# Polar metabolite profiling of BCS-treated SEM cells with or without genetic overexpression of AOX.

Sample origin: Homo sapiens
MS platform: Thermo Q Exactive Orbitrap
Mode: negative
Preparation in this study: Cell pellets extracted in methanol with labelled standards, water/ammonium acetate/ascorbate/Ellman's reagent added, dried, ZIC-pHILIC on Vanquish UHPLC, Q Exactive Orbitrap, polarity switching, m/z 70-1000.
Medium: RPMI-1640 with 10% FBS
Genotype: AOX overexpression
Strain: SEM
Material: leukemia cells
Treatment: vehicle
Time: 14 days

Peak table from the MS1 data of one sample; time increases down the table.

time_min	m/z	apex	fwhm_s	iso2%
3.12	490.881	9.2e5	39	21
3.12	399.943	1.3e5	21	-
3.12	742.955	1.3e5	24	-
3.12	209.057	1.3e5	11	-
3.12	137.024	1.0e5	11	-
3.12	129.030	9.1e4	15	-
3.12	171.998	7.7e4	9	-
3.15	129.019	1.3e6	14	-
3.15	298.003	1.9e5	21	-
3.15	224.986	1.7e5	52	-
3.15	415.007	1.5e5	20	-
3.15	522.994	9.9e4	21	-
3.15	452.967	9.6e4	5	-
3.15	135.971	8.6e4	20	-
3.15	169.098	7.2e4	8	-
3.15	422.943	6.2e4	29	-
3.15	239.140	6.0e4	3	-
3.17	123.008	2.3e5	14	-
3.17	95.980	1.6e5	72	-
3.17	162.993	1.5e5	38	-
3.17	440.954	1.3e5	39	-
3.17	117.056	9.2e4	23	-
3.17	230.986	7.2e4	5	-
3.17	213.150	6.1e4	11	-
3.17	334.998	6.0e4	12	-
3.20	178.984	4.8e5	9	-
3.20	186.114	3.4e5	26	-
3.20	110.025	1.6e5	96	-
3.20	170.001	1.5e5	16	-
3.20	262.974	9.5e4	6	-
3.20	254.013	7.8e4	15	-
3.22	480.891	2.2e5	17	39
3.25	256.046	6.6e5	23	-
3.25	154.984	3.1e5	8	-
3.25	383.975	1.6e5	15	-
3.25	250.145	1.3e5	6	-
3.25	179.006	1.2e5	18	-
3.25	182.975	9.3e4	8	-
3.25	114.019	8.8e4	9	-
3.25	227.129	6.2e4	6	-
3.27	183.983	1.4e5	12	-
3.27	163.113	1.0e5	56	-
3.27	257.030	9.7e4	10	-
3.27	106.995	7.4e4	8	-
3.29	672.910	1.1e5	18	-
3.29	411.005	1.0e5	16	-
3.30	382.973	1.2e6	24	-
3.30	166.054	4.6e5	115	-
3.30	99.009	3.4e5	13	-
3.30	186.004	3.2e5	10	-
3.30	148.023	2.5e5	66	-
3.30	204.981	2.2e5	15	-
3.30	96.999	1.3e5	9	-
3.30	368.973	1.2e5	4	-
3.30	133.017	1.0e5	6	-
3.30	163.062	9.4e4	6	-
3.30	337.980	9.1e4	13	-
3.30	221.082	8.7e4	3	-
3.30	118.041	8.0e4	7	-
3.30	288.015	7.9e4	16	-
3.30	228.205	7.6e4	7	-
3.30	137.024	6.8e4	6	-
3.30	102.742	6.3e4	7	-
3.32	410.904	1.5e5	16	-
3.32	410.915	1.2e5	13	-
3.32	458.857	8.6e4	18	-
3.32	414.958	6.8e4	12	-
3.32	290.979	1.2e6	23	9
3.32	322.980	5.8e5	18	7
3.32	287.997	4.3e5	16	-
3.32	148.988	3.3e5	27	-
3.32	153.988	1.7e5	10	-
3.32	170.980	9.9e4	9	-
3.32	137.997	8.8e4	10	-
3.32	307.961	6.7e4	6	-
3.35	115.076	8.5e5	66	-
3.35	383.966	6.1e5	21	-
3.35	179.989	3.8e5	73	-
3.35	180.996	2.7e5	59	-
3.35	179.056	2.4e5	13	-
3.35	212.973	2.3e5	13	-
3.35	238.072	2.0e5	18	-
3.35	908.839	1.8e5	9	-
3.35	414.919	1.7e5	24	-
3.35	149.043	1.4e5	18	-
3.35	584.909	1.3e5	12	-
3.35	169.008	1.2e5	15	-
3.35	126.987	1.0e5	10	-
3.36	426.700	1.2e5	3	-
3.37	89.024	8.7e5	37	-
3.37	178.984	4.6e5	27	-
3.37	552.934	3.7e5	11	13
3.37	204.976	3.1e5	12	-
3.37	145.051	1.8e5	16	-
3.37	185.112	1.6e5	91	-
3.37	125.997	8.8e4	6	-
3.39	448.920	2.9e5	19	-
3.39	161.009	4.0e5	10	-
3.39	106.996	2.5e5	9	-
3.39	71.014	1.8e5	16	-
3.39	130.023	1.3e5	16	-
3.39	153.975	1.1e5	6	-
3.42	212.965	2.7e5	9	-
3.42	178.928	2.1e5	22	-
3.42	154.015	1.7e5	15	-
3.42	109.987	1.7e5	9	-
3.42	81.046	1.5e5	34	-
3.42	148.946	1.4e5	25	-
3.42	151.999	1.3e5	15	-
3.42	135.971	1.3e5	7	-
3.42	118.041	6.8e4	6	-
3.44	240.996	7.1e4	9	-
3.44	260.923	5.7e5	30	-
3.44	87.045	4.3e5	113	-
3.44	184.952	2.9e5	12	-
3.44	169.014	1.5e5	13	-
3.44	137.036	1.3e5	7	-
3.44	269.212	1.3e5	6	-
3.44	224.987	1.1e5	6	-
3.44	309.171	8.3e4	3	-
3.46	379.007	2.7e5	28	-
3.47	886.858	3.5e5	19	-
3.47	426.898	3.2e5	9	-
3.47	244.026	9.8e4	6	-
3.47	127.076	7.4e4	6	-
3.49	123.986	6.3e5	13	-
3.49	876.868	5.4e5	16	-
3.49	76.970	3.2e5	58	-
3.49	135.056	1.8e5	9	-
3.49	128.035	1.5e5	15	-
3.49	136.040	1.4e5	7	-
3.49	400.949	1.3e5	12	-
3.49	307.961	9.1e4	4	-
3.49	341.957	8.6e4	6	-
3.52	856.886	4.8e5	15	-
3.52	216.933	4.7e5	30	-
3.52	855.890	4.5e5	19	-
3.52	85.029	4.1e5	36	-
3.52	139.989	3.2e5	7	-
3.52	153.988	3.0e5	10	-
3.52	414.938	2.2e5	12	-
3.52	127.967	2.1e5	6	-
3.52	179.003	1.7e5	6	-
3.54	151.963	1.0e6	37	-
3.54	167.988	9.3e5	41	-
3.54	426.976	4.3e5	18	-
3.54	152.983	3.6e5	13	-
3.54	149.993	2.8e5	7	-
3.54	308.960	1.9e5	13	-
3.54	187.948	1.9e5	12	-
3.54	199.960	1.4e5	12	-
3.54	269.049	1.3e5	12	-
3.54	121.983	1.2e5	7	-
3.54	130.017	1.1e5	7	-
3.54	326.188	1.1e5	6	-
3.54	263.955	6.8e4	6	-
3.56	255.219	6.1e4	9	-
3.57	854.887	1.2e6	22	-
3.57	150.986	1.1e6	35	-
3.57	122.002	4.6e5	79	-
3.57	209.002	3.4e5	57	-
3.57	113.960	3.0e5	22	-
3.57	427.162	2.7e5	9	-
3.57	520.963	2.4e5	12	-
3.57	184.894	1.6e5	15	-
3.57	170.980	1.5e5	7	-
3.57	265.147	1.2e5	7	-
3.59	367.971	1.1e6	32	-
3.59	261.958	7.8e5	31	-
3.59	184.968	3.6e5	13	-
3.59	106.996	3.0e5	9	-
3.59	295.963	1.7e5	17	-
3.59	255.062	1.6e5	3	-
3.59	242.004	1.2e5	6	-
3.62	136.004	1.2e6	41	-
3.62	184.952	4.2e5	13	-
3.62	155.963	4.0e5	28	-
3.62	230.962	2.7e5	3	-
3.62	105.019	2.6e5	12	-
3.62	126.990	2.2e5	9	-
3.62	108.975	2.2e5	13	-
3.62	179.056	2.2e5	12	-
3.62	277.145	1.7e5	6	-
3.64	139.989	1.3e6	6	-
3.64	111.009	1.1e6	16	-
3.64	143.108	1.0e6	53	-
3.64	340.953	6.8e5	35	-
3.64	229.954	4.9e5	26	-
3.64	73.029	3.6e5	12	-
3.64	83.014	2.8e5	10	-
3.64	167.958	2.8e5	12	-
3.66	257.878	1.2e5	6	-
3.66	101.024	1.0e6	12	-
3.66	130.023	6.3e5	9	-
3.66	394.763	3.8e5	6	-
3.66	144.959	2.7e5	21	-
3.66	149.994	2.5e5	7	-
3.68	394.923	8.9e5	5	-
3.68	394.744	3.5e5	2	-
3.68	335.946	2.4e5	11	-
